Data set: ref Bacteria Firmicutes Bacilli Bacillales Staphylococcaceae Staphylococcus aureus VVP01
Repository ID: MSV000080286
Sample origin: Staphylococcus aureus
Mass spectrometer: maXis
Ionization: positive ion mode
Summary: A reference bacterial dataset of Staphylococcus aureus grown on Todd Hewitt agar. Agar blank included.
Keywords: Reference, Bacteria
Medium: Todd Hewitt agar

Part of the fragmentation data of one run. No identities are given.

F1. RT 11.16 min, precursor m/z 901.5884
'87.045' '120' / '96.086' '90' / '148.081' '123' / '186.115' '128' / '203.133' '111' / '204.155' '126' / '235.166' '128' / '251.184' '101' / '261.162' '114' / '287.212' '101' / '294.177' '92' / '299.259' '114' / '309.147' '97' / '326.173' '97' / '364.173' '118' / '406.187' '116' / '443.211' '92' / '467.254' '94' / '538.500' '123' / '645.335' '167' / '691.450' '102' / '735.499' '96' / '830.546' '96' / '876.628' '90' / '897.616' '261' / '898.634' '108' / '899.597' '154' / '901.583' '999'

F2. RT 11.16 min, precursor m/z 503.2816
'139.041' '117' / '175.149' '141' / '183.045' '117' / '187.115' '106' / '207.137' '112' / '262.149' '157' / '264.132' '95' / '268.196' '132' / '322.079' '104' / '333.182' '126' / '353.158' '110' / '371.241' '143' / '371.954' '154' / '388.243' '99' / '419.225' '104' / '421.238' '143' / '423.281' '143' / '433.021' '99' / '444.338' '104' / '449.292' '99' / '457.277' '254' / '458.276' '101' / '488.411' '132' / '501.301' '97' / '501.366' '179' / '501.432' '187' / '501.662' '123' / '503.281' '999'

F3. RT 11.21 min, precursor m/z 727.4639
'117.091' '190' / '145.093' '100' / '175.132' '159' / '186.123' '106' / '203.145' '184' / '239.096' '131' / '257.101' '159' / '294.132' '999' / '295.142' '178' / '296.141' '94' / '302.202' '106' / '312.144' '177' / '338.216' '115' / '379.235' '102' / '387.236' '128' / '406.261' '99' / '484.250' '99' / '536.628' '97' / '541.363' '99' / '542.970' '99' / '546.872' '125' / '632.492' '103' / '666.514' '96' / '685.434' '128' / '686.432' '112' / '690.462' '107' / '724.479' '104' / '727.461' '587'

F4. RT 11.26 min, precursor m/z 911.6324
'101.116' '160' / '157.105' '167' / '165.100' '171' / '186.121' '140' / '201.054' '136' / '208.134' '143' / '254.145' '147' / '291.218' '136' / '293.180' '145' / '302.209' '145' / '378.188' '136' / '388.243' '134' / '415.225' '224' / '420.186' '132' / '438.270' '145' / '477.326' '292' / '572.382' '180' / '573.449' '149' / '584.436' '151' / '603.388' '136' / '677.455' '156' / '747.494' '171' / '748.497' '180' / '759.365' '134' / '825.587' '132' / '854.602' '184' / '909.577' '224' / '911.635' '999'

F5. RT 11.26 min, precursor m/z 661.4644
'82.947' '125' / '117.093' '123' / '133.084' '109' / '163.149' '115' / '175.141' '111' / '177.120' '133' / '206.134' '142' / '215.141' '125' / '222.110' '129' / '233.176' '111' / '244.163' '133' / '265.106' '125' / '291.206' '117' / '313.197' '142' / '337.233' '148' / '353.245' '133' / '368.344' '121' / '380.251' '121' / '393.340' '127' / '409.771' '119' / '477.377' '127' / '576.370' '131' / '576.438' '115' / '610.411' '115' / '658.498' '437' / '659.492' '343' / '659.941' '131' / '661.466' '999'

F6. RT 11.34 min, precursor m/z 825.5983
'102.094' '101' / '130.161' '105' / '166.101' '98' / '288.156' '191' / '317.213' '168' / '323.175' '140' / '334.167' '477' / '350.162' '145' / '352.171' '406' / '361.227' '159' / '380.247' '93' / '389.203' '140' / '390.215' '120' / '391.215' '105' / '394.185' '131' / '417.250' '101' / '464.297' '153' / '477.314' '366' / '531.401' '107' / '626.423' '110' / '658.400' '116' / '770.544' '146' / '821.548' '119' / '821.603' '134' / '822.545' '98' / '823.029' '104' / '823.533' '101' / '825.599' '999'

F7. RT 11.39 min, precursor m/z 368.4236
'86.095' '18' / '95.086' '43' / '97.069' '40' / '109.101' '39' / '165.075' '27' / '211.193' '26' / '212.235' '45' / '223.094' '21' / '223.136' '26' / '255.792' '23' / '256.308' '28' / '263.125' '34' / '278.154' '21' / '284.295' '48' / '285.758' '29' / '301.215' '24' / '308.675' '20' / '320.013' '30' / '320.226' '34' / '323.259' '26' / '324.324' '209' / '325.327' '48' / '326.334' '32' / '349.336' '36' / '366.313' '23' / '366.402' '32' / '366.914' '26' / '368.424' '999'

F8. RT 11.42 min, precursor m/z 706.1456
'101.064' '150' / '117.092' '266' / '133.087' '245' / '175.135' '147' / '186.122' '581' / '215.158' '176' / '227.810' '165' / '233.174' '252' / '247.165' '169' / '255.154' '251' / '258.159' '150' / '267.841' '169' / '342.224' '145' / '387.239' '180' / '429.269' '169' / '525.346' '193' / '645.371' '217' / '671.386' '388' / '672.386' '175' / '677.444' '143' / '686.409' '160' / '702.541' '147' / '703.410' '925' / '703.475' '162' / '703.513' '163' / '703.559' '260' / '704.412' '999' / '704.547' '167'

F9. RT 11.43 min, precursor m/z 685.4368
'89.063' '146' / '115.074' '137' / '133.089' '146' / '177.107' '128' / '183.065' '144' / '191.067' '157' / '200.129' '160' / '207.131' '176' / '224.933' '132' / '234.946' '139' / '244.164' '128' / '292.162' '150' / '295.112' '144' / '302.202' '164' / '307.182' '141' / '332.301' '139' / '372.245' '132' / '389.238' '146' / '390.250' '153' / '515.315' '230' / '517.335' '137' / '559.397' '139' / '569.272' '130' / '611.383' '135' / '648.409' '139' / '683.432' '935' / '683.540' '173' / '685.440' '999'

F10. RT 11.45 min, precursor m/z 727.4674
'83.867' '204' / '87.044' '348' / '157.102' '202' / '175.141' '273' / '180.178' '199' / '203.120' '193' / '229.135' '225' / '233.176' '204' / '243.184' '219' / '244.170' '222' / '251.092' '440' / '265.161' '196' / '272.179' '236' / '273.178' '216' / '293.205' '230' / '308.153' '265' / '311.119' '219' / '332.243' '222' / '431.050' '236' / '621.420' '202' / '647.419' '490' / '648.435' '222' / '679.430' '222' / '685.437' '374' / '686.428' '360' / '723.506' '210' / '725.542' '363' / '727.461' '999'

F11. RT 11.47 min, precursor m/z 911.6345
'128.047' '138' / '140.063' '147' / '203.121' '166' / '215.163' '142' / '244.164' '152' / '247.825' '178' / '291.167' '140' / '299.257' '999' / '300.257' '140' / '327.292' '588' / '328.293' '230' / '329.304' '161' / '344.279' '166' / '415.230' '251' / '433.229' '358' / '467.211' '152' / '477.330' '140' / '537.122' '164' / '546.445' '161' / '551.228' '157' / '551.501' '408' / '553.510' '263' / '554.500' '152' / '572.384' '150' / '744.554' '240' / '870.952' '145' / '909.573' '183' / '911.635' '828'

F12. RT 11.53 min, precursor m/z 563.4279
'117.089' '111' / '124.125' '100' / '177.181' '93' / '183.060' '87' / '236.837' '88' / '257.098' '119' / '258.077' '106' / '281.300' '105' / '282.278' '138' / '285.234' '103' / '294.320' '95' / '327.350' '90' / '337.171' '92' / '371.152' '87' / '437.821' '121' / '449.286' '103' / '451.307' '100' / '452.299' '97' / '453.296' '98' / '457.268' '100' / '514.856' '87' / '535.948' '88' / '560.378' '153' / '560.507' '114' / '561.329' '333' / '561.398' '135' / '561.503' '140' / '563.429' '999'

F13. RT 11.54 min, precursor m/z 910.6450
'145.048' '140' / '157.102' '140' / '175.139' '122' / '209.147' '144' / '215.141' '226' / '219.160' '122' / '244.171' '144' / '245.100' '130' / '299.260' '999' / '300.263' '402' / '327.288' '663' / '328.291' '234' / '345.302' '162' / '394.753' '126' / '415.224' '292' / '416.228' '192' / '433.234' '150' / '434.233' '152' / '438.295' '156' / '467.813' '122' / '550.906' '134' / '551.504' '569' / '552.505' '354' / '669.093' '126' / '775.445' '130' / '783.620' '128' / '834.630' '118' / '910.641' '118'

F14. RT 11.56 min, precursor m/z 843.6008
'97.067' '75' / '101.060' '77' / '115.111' '76' / '117.097' '148' / '130.161' '159' / '132.041' '75' / '189.130' '74' / '203.131' '169' / '215.141' '83' / '220.176' '69' / '222.131' '75' / '223.160' '74' / '244.167' '78' / '255.156' '68' / '265.067' '80' / '271.180' '75' / '324.166' '69' / '329.156' '68' / '364.177' '68' / '365.169' '77' / '632.507' '73' / '745.808' '69' / '761.610' '149' / '762.609' '121' / '783.583' '178' / '784.584' '153' / '839.612' '82' / '843.602' '999'

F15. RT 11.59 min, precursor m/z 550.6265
'123.086' '142' / '133.087' '121' / '149.140' '123' / '157.107' '117' / '177.112' '255' / '265.106' '101' / '283.267' '123' / '289.159' '136' / '327.199' '127' / '327.233' '101' / '335.210' '134' / '399.232' '106' / '405.336' '127' / '431.219' '114' / '452.699' '149' / '463.159' '136' / '467.202' '190' / '489.219' '138' / '492.836' '121' / '508.372' '114' / '527.481' '121' / '535.496' '106' / '544.574' '132' / '547.339' '110' / '547.476' '127' / '547.858' '104' / '548.366' '130' / '550.626' '999'

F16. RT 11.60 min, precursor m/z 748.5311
'175.133' '57' / '211.059' '62' / '251.090' '86' / '252.096' '92' / '262.149' '59' / '320.143' '103' / '320.230' '58' / '343.129' '61' / '447.305' '62' / '468.402' '62' / '492.505' '58' / '576.401' '61' / '577.384' '86' / '664.461' '63' / '666.531' '202' / '667.525' '101' / '688.510' '398' / '689.505' '260' / '690.515' '64' / '702.388' '185' / '704.403' '88' / '744.482' '57' / '744.537' '172' / '744.694' '75' / '745.537' '182' / '746.433' '77' / '746.546' '191' / '748.530' '999'

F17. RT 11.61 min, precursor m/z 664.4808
'99.113' '59' / '117.093' '69' / '161.059' '58' / '207.066' '93' / '209.083' '65' / '225.076' '254' / '225.113' '59' / '227.089' '138' / '254.283' '84' / '279.199' '75' / '282.310' '59' / '322.707' '66' / '377.192' '93' / '489.305' '111' / '495.266' '84' / '505.355' '88' / '547.370' '75' / '549.344' '91' / '550.336' '75' / '551.359' '91' / '552.354' '110' / '601.438' '142' / '602.445' '80' / '603.457' '335' / '606.482' '58' / '661.466' '999' / '662.470' '461' / '664.483' '683'

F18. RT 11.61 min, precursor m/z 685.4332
'67.993' '106' / '86.086' '85' / '117.090' '81' / '133.089' '82' / '157.102' '121' / '183.214' '103' / '212.151' '85' / '214.136' '91' / '255.230' '106' / '265.160' '105' / '313.207' '88' / '356.209' '112' / '452.292' '91' / '457.316' '81' / '468.217' '93' / '496.324' '82' / '505.333' '169' / '506.339' '150' / '519.394' '84' / '527.357' '85' / '549.036' '82' / '563.760' '100' / '603.402' '100' / '616.377' '82' / '647.017' '93' / '682.524' '90' / '683.439' '588' / '685.437' '999'

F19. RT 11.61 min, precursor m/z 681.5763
'99.083' '313' / '107.966' '351' / '121.089' '356' / '139.074' '367' / '153.129' '383' / '177.112' '430' / '185.154' '324' / '186.126' '718' / '206.139' '356' / '220.099' '313' / '225.072' '313' / '226.106' '335' / '245.122' '340' / '247.203' '430' / '264.120' '558' / '277.286' '361' / '292.235' '414' / '338.984' '340' / '341.698' '409' / '398.335' '324' / '458.307' '356' / '476.161' '361' / '567.435' '324' / '607.387' '335' / '678.402' '516' / '678.510' '367' / '679.455' '999' / '679.722' '345'

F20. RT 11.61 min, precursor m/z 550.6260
'81.071' '116' / '89.025' '106' / '109.103' '130' / '115.078' '109' / '121.107' '90' / '130.163' '90' / '133.087' '118' / '139.078' '108' / '157.100' '92' / '207.137' '121' / '232.148' '108' / '254.982' '102' / '261.162' '111' / '289.138' '102' / '291.177' '121' / '313.179' '155' / '381.220' '102' / '457.337' '133' / '468.204' '121' / '501.310' '97' / '511.415' '125' / '524.822' '101' / '547.438' '92' / '547.495' '101' / '547.533' '108' / '548.355' '123' / '548.388' '111' / '550.627' '999'

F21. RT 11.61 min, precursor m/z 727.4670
'145.080' '157' / '175.131' '245' / '186.123' '152' / '200.121' '161' / '214.150' '152' / '215.138' '152' / '233.180' '159' / '252.162' '161' / '287.185' '155' / '293.200' '164' / '316.208' '155' / '512.356' '233' / '513.357' '300' / '536.366' '157' / '536.404' '157' / '560.988' '157' / '643.352' '189' / '658.501' '191' / '666.526' '517' / '667.527' '254' / '668.542' '242' / '685.436' '305' / '686.425' '208' / '711.564' '191' / '724.530' '191' / '725.497' '155' / '725.656' '201' / '727.465' '999'

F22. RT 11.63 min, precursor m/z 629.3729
'122.102' '44' / '130.158' '38' / '159.968' '41' / '227.130' '36' / '235.123' '34' / '239.860' '44' / '261.197' '40' / '301.218' '34' / '329.160' '41' / '337.084' '47' / '339.087' '49' / '386.193' '48' / '430.176' '34' / '445.269' '34' / '459.330' '35' / '459.407' '34' / '465.811' '43' / '491.147' '34' / '492.770' '34' / '501.417' '50' / '526.851' '34' / '529.437' '38' / '552.349' '41' / '574.483' '36' / '581.336' '36' / '584.071' '43' / '587.309' '43' / '629.371' '999'

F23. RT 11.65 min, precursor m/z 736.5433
'101.060' '121' / '107.975' '125' / '119.094' '130' / '130.159' '999' / '131.160' '168' / '161.019' '109' / '166.121' '111' / '173.119' '119' / '186.126' '116' / '227.202' '101' / '255.164' '104' / '264.168' '140' / '288.122' '101' / '289.210' '134' / '308.149' '168' / '317.189' '127' / '320.150' '149' / '345.176' '144' / '361.236' '104' / '392.296' '102' / '410.258' '107' / '438.291' '99' / '575.429' '978' / '576.432' '248' / '699.488' '144' / '733.557' '159' / '733.642' '145' / '734.539' '130'

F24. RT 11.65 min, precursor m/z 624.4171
'90.990' '173' / '179.035' '140' / '244.071' '111' / '313.204' '113' / '337.252' '119' / '380.305' '179' / '383.134' '240' / '403.653' '119' / '439.205' '473' / '440.205' '119' / '457.984' '117' / '458.223' '111' / '477.975' '123' / '495.262' '999' / '496.268' '347' / '532.295' '125' / '551.325' '863' / '552.331' '189' / '553.334' '146' / '562.359' '125' / '607.391' '419' / '607.487' '125' / '608.390' '384' / '621.395' '125' / '621.432' '259' / '621.863' '121' / '622.019' '216' / '622.423' '138'

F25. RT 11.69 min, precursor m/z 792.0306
'87.042' '615' / '99.083' '964' / '134.088' '778' / '157.122' '720' / '206.133' '918' / '215.164' '755' / '216.171' '628' / '233.176' '720' / '234.176' '674' / '242.276' '628' / '264.183' '813' / '265.190' '918' / '281.173' '709' / '284.701' '720' / '293.209' '697' / '353.229' '709' / '378.342' '604' / '452.783' '628' / '515.343' '999' / '516.061' '628' / '644.482' '615' / '727.516' '615' / '759.529' '720' / '763.566' '662' / '789.186' '651' / '789.491' '662' / '789.571' '953' / '790.088' '639'

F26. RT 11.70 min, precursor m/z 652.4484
'100.111' '220' / '107.964' '220' / '131.106' '230' / '190.121' '207' / '191.106' '203' / '208.039' '217' / '225.082' '203' / '262.105' '999' / '264.123' '823' / '265.073' '207' / '268.164' '210' / '282.135' '339' / '285.984' '237' / '309.281' '291' / '347.184' '210' / '406.069' '217' / '466.928' '203' / '495.263' '532' / '544.366' '420' / '551.327' '369' / '552.331' '325' / '575.370' '217' / '589.353' '213' / '608.393' '359' / '649.388' '210' / '649.443' '244' / '649.564' '217' / '649.671' '213'

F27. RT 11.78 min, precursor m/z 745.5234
'87.046' '155' / '149.955' '173' / '210.071' '160' / '215.149' '175' / '258.161' '180' / '264.156' '359' / '287.175' '206' / '309.136' '191' / '315.163' '180' / '327.194' '168' / '355.074' '158' / '357.179' '216' / '418.270' '163' / '438.287' '165' / '525.356' '160' / '573.383' '168' / '587.499' '208' / '633.393' '219' / '666.514' '211' / '667.549' '188' / '688.511' '320' / '701.415' '239' / '702.401' '252' / '742.526' '325' / '743.431' '305' / '743.499' '231' / '743.554' '363' / '745.520' '999'

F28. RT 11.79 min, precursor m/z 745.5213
'78.020' '146' / '117.091' '156' / '157.101' '135' / '177.112' '141' / '185.991' '135' / '200.122' '169' / '207.137' '131' / '211.070' '139' / '214.136' '133' / '222.154' '139' / '233.174' '291' / '255.161' '214' / '280.088' '146' / '313.085' '204' / '322.208' '180' / '358.766' '139' / '452.277' '139' / '558.487' '146' / '563.370' '133' / '666.525' '247' / '701.427' '212' / '701.555' '152' / '702.438' '169' / '741.681' '154' / '742.501' '150' / '743.499' '210' / '743.551' '214' / '745.520' '999'

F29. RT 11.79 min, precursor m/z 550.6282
'101.060' '84' / '113.059' '73' / '115.061' '70' / '116.050' '74' / '137.063' '71' / '147.050' '97' / '177.116' '85' / '221.181' '78' / '222.231' '93' / '227.133' '71' / '230.163' '70' / '234.024' '88' / '252.990' '85' / '299.357' '85' / '310.301' '84' / '321.191' '74' / '362.216' '71' / '375.182' '81' / '381.062' '91' / '383.211' '71' / '467.199' '71' / '468.291' '80' / '472.974' '111' / '530.354' '93' / '531.347' '73' / '546.343' '68' / '548.427' '83' / '550.628' '999'

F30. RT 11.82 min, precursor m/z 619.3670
'151.148' '124' / '153.127' '151' / '163.112' '115' / '181.049' '102' / '207.100' '111' / '222.152' '137' / '233.171' '131' / '264.265' '109' / '269.246' '162' / '283.267' '102' / '291.198' '113' / '292.183' '109' / '409.257' '155' / '413.208' '117' / '458.245' '111' / '486.318' '109' / '525.347' '162' / '549.527' '122' / '552.350' '124' / '558.041' '120' / '559.023' '120' / '573.352' '115' / '574.360' '115' / '582.392' '133' / '617.417' '109' / '617.458' '295' / '617.514' '155' / '619.367' '999'

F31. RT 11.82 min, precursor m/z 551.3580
'101.094' '150' / '153.090' '150' / '163.074' '239' / '181.045' '322' / '201.164' '232' / '228.135' '236' / '229.193' '150' / '271.164' '198' / '276.113' '172' / '283.271' '187' / '291.249' '146' / '298.343' '161' / '299.345' '183' / '306.180' '232' / '307.820' '165' / '309.277' '210' / '326.303' '157' / '333.201' '191' / '338.151' '195' / '346.289' '161' / '355.071' '150' / '356.075' '146' / '415.024' '176' / '438.275' '213' / '487.397' '153' / '548.605' '153' / '549.657' '172' / '551.356' '999'

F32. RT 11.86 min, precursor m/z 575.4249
'114.095' '131' / '131.006' '140' / '131.163' '88' / '175.146' '92' / '189.165' '117' / '217.169' '133' / '235.172' '88' / '253.176' '94' / '271.160' '109' / '327.326' '105' / '333.171' '142' / '334.232' '109' / '349.224' '84' / '351.178' '127' / '363.166' '115' / '379.181' '100' / '405.180' '154' / '463.299' '439' / '464.306' '82' / '471.802' '88' / '486.326' '98' / '487.247' '103' / '517.430' '146' / '572.369' '82' / '573.350' '176' / '573.492' '80' / '573.579' '82' / '575.425' '999'

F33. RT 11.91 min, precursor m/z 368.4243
'80.114' '37' / '95.086' '58' / '132.869' '68' / '140.100' '68' / '141.130' '60' / '183.184' '64' / '227.876' '44' / '242.279' '53' / '313.330' '37' / '313.830' '33' / '324.276' '75' / '324.324' '118' / '325.333' '54' / '326.327' '46' / '339.757' '58' / '349.328' '42' / '360.119' '75' / '366.252' '51' / '368.423' '999'

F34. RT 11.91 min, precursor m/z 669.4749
'87.046' '241' / '133.082' '178' / '177.085' '166' / '199.060' '202' / '234.185' '161' / '255.243' '172' / '268.173' '149' / '276.122' '149' / '283.261' '253' / '291.157' '193' / '310.217' '181' / '311.303' '152' / '324.251' '149' / '337.237' '214' / '359.202' '149' / '446.397' '220' / '474.312' '945' / '475.320' '372' / '530.377' '999' / '531.381' '639' / '532.378' '300' / '558.367' '170' / '559.393' '152' / '574.878' '172' / '586.444' '672' / '587.446' '651' / '588.430' '217' / '667.544' '330'

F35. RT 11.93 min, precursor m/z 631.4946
'117.089' '173' / '122.139' '136' / '249.125' '144' / '256.184' '144' / '273.217' '167' / '299.238' '165' / '310.196' '144' / '345.202' '152' / '355.080' '175' / '362.197' '160' / '415.214' '160' / '418.256' '316' / '419.254' '136' / '474.316' '999' / '474.369' '178' / '475.310' '194' / '476.315' '165' / '476.369' '180' / '519.318' '139' / '530.376' '578' / '531.378' '552' / '532.378' '175' / '554.360' '154' / '586.442' '575' / '587.441' '322' / '627.906' '139' / '629.447' '248' / '631.499' '136'

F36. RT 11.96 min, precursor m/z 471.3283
'89.063' '150' / '104.974' '356' / '163.056' '150' / '172.113' '206' / '173.121' '196' / '176.148' '150' / '212.233' '300' / '230.241' '144' / '270.238' '111' / '283.264' '235' / '287.177' '193' / '327.183' '121' / '330.149' '170' / '333.190' '153' / '351.137' '180' / '352.069' '114' / '363.166' '183' / '369.264' '153' / '396.429' '163' / '418.359' '150' / '420.276' '121' / '427.315' '134' / '440.900' '173' / '468.458' '144' / '468.536' '124' / '469.316' '229' / '469.388' '333' / '471.328' '999'

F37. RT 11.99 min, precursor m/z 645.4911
'115.074' '95' / '146.992' '94' / '175.131' '79' / '177.096' '85' / '178.127' '81' / '194.122' '97' / '215.135' '83' / '216.168' '98' / '233.915' '79' / '337.228' '79' / '339.226' '100' / '370.215' '79' / '412.972' '92' / '414.274' '83' / '474.306' '81' / '497.379' '117' / '531.304' '83' / '570.169' '97' / '585.518' '81' / '608.414' '999' / '608.499' '117' / '609.429' '76' / '611.407' '79' / '623.405' '76' / '642.436' '173' / '643.294' '82' / '643.649' '94' / '645.491' '328'

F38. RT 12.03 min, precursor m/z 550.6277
'87.046' '88' / '130.158' '88' / '133.084' '81' / '156.077' '79' / '175.078' '79' / '181.952' '82' / '248.203' '90' / '255.052' '92' / '274.157' '108' / '289.162' '81' / '302.994' '93' / '311.131' '70' / '405.180' '72' / '417.241' '96' / '425.361' '85' / '443.433' '78' / '445.279' '105' / '490.385' '78' / '509.394' '95' / '530.343' '143' / '533.639' '104' / '537.250' '72' / '547.384' '72' / '547.462' '108' / '548.306' '82' / '548.468' '85' / '548.503' '92' / '550.628' '999'

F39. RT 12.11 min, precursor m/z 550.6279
'107.971' '139' / '109.099' '125' / '111.045' '121' / '119.848' '100' / '142.131' '123' / '157.087' '149' / '185.866' '130' / '213.105' '123' / '216.072' '125' / '233.168' '100' / '242.958' '132' / '254.995' '102' / '281.186' '116' / '296.339' '123' / '299.063' '125' / '335.808' '109' / '345.235' '114' / '355.083' '132' / '371.238' '144' / '383.175' '121' / '395.199' '105' / '414.999' '114' / '509.368' '118' / '530.829' '160' / '535.451' '121' / '546.436' '114' / '548.365' '118' / '550.627' '999'

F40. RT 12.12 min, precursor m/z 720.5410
'115.077' '215' / '117.093' '109' / '131.035' '107' / '175.132' '142' / '186.118' '106' / '203.134' '94' / '234.147' '178' / '261.220' '96' / '276.119' '121' / '294.184' '114' / '347.203' '134' / '392.275' '102' / '450.279' '176' / '452.304' '230' / '481.080' '111' / '489.308' '101' / '493.306' '161' / '497.219' '131' / '522.398' '99' / '528.925' '96' / '554.987' '102' / '559.229' '109' / '564.426' '277' / '565.432' '116' / '568.339' '101' / '604.951' '109' / '608.411' '233' / '720.536' '999'

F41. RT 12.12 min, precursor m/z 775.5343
'99.117' '185' / '117.096' '204' / '124.089' '210' / '130.158' '594' / '171.152' '195' / '203.072' '189' / '216.926' '179' / '244.158' '182' / '261.075' '258' / '287.158' '182' / '335.215' '207' / '339.299' '185' / '371.245' '192' / '380.751' '179' / '409.759' '198' / '443.320' '182' / '637.140' '242' / '661.417' '195' / '664.438' '182' / '665.437' '201' / '715.496' '261' / '771.483' '320' / '772.494' '195' / '772.878' '220' / '773.490' '251' / '773.552' '361' / '773.571' '349' / '775.530' '999'

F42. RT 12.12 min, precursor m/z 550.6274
'87.041' '111' / '123.941' '97' / '133.084' '113' / '157.120' '104' / '172.069' '102' / '191.849' '88' / '227.952' '88' / '273.187' '99' / '286.313' '92' / '313.200' '101' / '320.169' '116' / '327.187' '97' / '355.093' '85' / '367.962' '87' / '382.946' '97' / '383.175' '101' / '385.170' '120' / '394.401' '125' / '429.022' '111' / '432.674' '90' / '467.422' '85' / '484.294' '104' / '530.650' '92' / '546.320' '85' / '547.510' '92' / '548.491' '87' / '548.544' '87' / '550.629' '999'

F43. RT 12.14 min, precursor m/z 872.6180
'97.061' '137' / '118.098' '148' / '131.108' '196' / '157.122' '119' / '166.131' '115' / '169.052' '165' / '173.166' '121' / '176.140' '115' / '226.950' '130' / '273.180' '157' / '307.110' '150' / '331.224' '123' / '347.280' '126' / '389.230' '154' / '405.274' '128' / '430.786' '115' / '473.280' '123' / '506.348' '128' / '508.340' '117' / '508.990' '126' / '513.400' '126' / '515.049' '146' / '529.359' '159' / '531.346' '126' / '868.630' '126' / '870.604' '395' / '870.705' '119' / '872.623' '999'

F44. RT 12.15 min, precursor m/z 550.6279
'85.104' '102' / '107.966' '90' / '243.091' '90' / '243.280' '90' / '257.168' '80' / '263.248' '101' / '287.191' '118' / '291.900' '85' / '355.074' '131' / '381.053' '77' / '383.172' '110' / '407.344' '82' / '447.288' '80' / '476.955' '82' / '481.398' '101' / '482.205' '77' / '483.022' '85' / '509.399' '80' / '530.329' '83' / '532.377' '82' / '533.483' '82' / '535.446' '94' / '535.501' '82' / '547.303' '77' / '547.496' '124' / '547.547' '79' / '548.410' '83' / '550.626' '999'

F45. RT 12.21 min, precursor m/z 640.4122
'86.979' '276' / '157.105' '253' / '177.115' '260' / '178.889' '229' / '200.119' '276' / '203.128' '218' / '204.124' '237' / '213.108' '206' / '225.918' '237' / '229.088' '288' / '233.171' '447' / '244.166' '268' / '247.828' '264' / '273.151' '202' / '341.158' '233' / '371.240' '257' / '380.243' '214' / '429.282' '225' / '453.351' '202' / '465.335' '222' / '486.353' '214' / '503.141' '260' / '527.130' '225' / '604.389' '206' / '619.585' '237' / '637.933' '249' / '638.436' '206' / '640.413' '999'

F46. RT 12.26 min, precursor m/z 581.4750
'95.088' '91' / '109.106' '79' / '149.019' '86' / '166.062' '112' / '186.903' '87' / '229.181' '84' / '230.160' '87' / '265.168' '117' / '283.259' '157' / '296.326' '83' / '299.259' '92' / '306.173' '92' / '312.192' '102' / '322.918' '79' / '329.124' '81' / '377.199' '92' / '401.309' '87' / '418.233' '86' / '441.289' '97' / '475.286' '81' / '511.407' '111' / '535.267' '106' / '559.370' '102' / '565.518' '101' / '567.553' '84' / '568.676' '94' / '578.657' '175' / '581.476' '999'

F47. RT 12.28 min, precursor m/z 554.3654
'87.046' '373' / '88.047' '182' / '96.922' '198' / '115.078' '172' / '119.100' '182' / '133.091' '195' / '175.139' '224' / '195.123' '195' / '232.909' '191' / '283.182' '263' / '295.310' '178' / '327.206' '246' / '330.243' '198' / '334.192' '237' / '371.217' '208' / '383.175' '318' / '401.137' '208' / '410.206' '214' / '442.233' '175' / '449.001' '201' / '469.207' '182' / '513.422' '191' / '551.355' '762' / '551.483' '182' / '551.631' '940' / '551.872' '201' / '552.362' '999' / '552.631' '360'

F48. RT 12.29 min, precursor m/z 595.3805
'101.062' '116' / '115.078' '90' / '134.086' '92' / '134.999' '94' / '142.058' '94' / '170.983' '90' / '205.111' '116' / '218.919' '87' / '227.208' '92' / '254.865' '92' / '265.112' '120' / '310.310' '122' / '324.241' '114' / '331.190' '87' / '333.194' '85' / '365.127' '92' / '421.234' '83' / '445.361' '83' / '475.389' '100' / '495.297' '138' / '534.508' '112' / '576.094' '122' / '591.063' '138' / '592.359' '120' / '592.414' '83' / '593.358' '123' / '593.700' '87' / '595.384' '999'

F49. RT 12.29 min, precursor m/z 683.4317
'87.048' '205' / '117.096' '222' / '136.122' '242' / '175.133' '198' / '177.115' '259' / '200.122' '198' / '215.149' '232' / '242.186' '239' / '244.158' '205' / '245.147' '215' / '269.251' '198' / '311.861' '229' / '345.228' '219' / '347.181' '212' / '351.748' '289' / '409.783' '256' / '448.286' '205' / '456.148' '229' / '466.829' '279' / '467.211' '246' / '515.316' '209' / '568.334' '198' / '663.440' '471' / '665.463' '205' / '673.863' '246' / '680.163' '222' / '681.424' '262' / '683.427' '999'

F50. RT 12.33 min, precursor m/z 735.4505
'117.093' '273' / '130.158' '381' / '181.020' '319' / '199.097' '345' / '215.138' '314' / '216.154' '381' / '242.281' '319' / '244.288' '278' / '319.245' '304' / '322.207' '263' / '334.141' '288' / '343.280' '288' / '378.365' '304' / '391.257' '443' / '398.339' '288' / '409.262' '288' / '410.741' '273' / '438.794' '324' / '499.371' '288' / '567.462' '381' / '568.319' '314' / '584.897' '299' / '594.271' '278' / '640.949' '324' / '649.442' '263' / '698.445' '335' / '733.547' '999' / '733.633' '453'

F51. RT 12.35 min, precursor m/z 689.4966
'117.091' '122' / '178.058' '65' / '195.100' '79' / '231.235' '66' / '232.916' '62' / '239.060' '77' / '242.202' '66' / '283.260' '68' / '355.119' '68' / '381.240' '83' / '392.268' '63' / '397.086' '63' / '409.256' '63' / '413.939' '62' / '465.268' '87' / '493.720' '63' / '524.463' '65' / '525.488' '65' / '577.376' '224' / '578.378' '159' / '591.373' '65' / '684.697' '63' / '686.435' '184' / '686.788' '62' / '687.391' '110' / '687.431' '79' / '687.552' '88' / '689.498' '999'
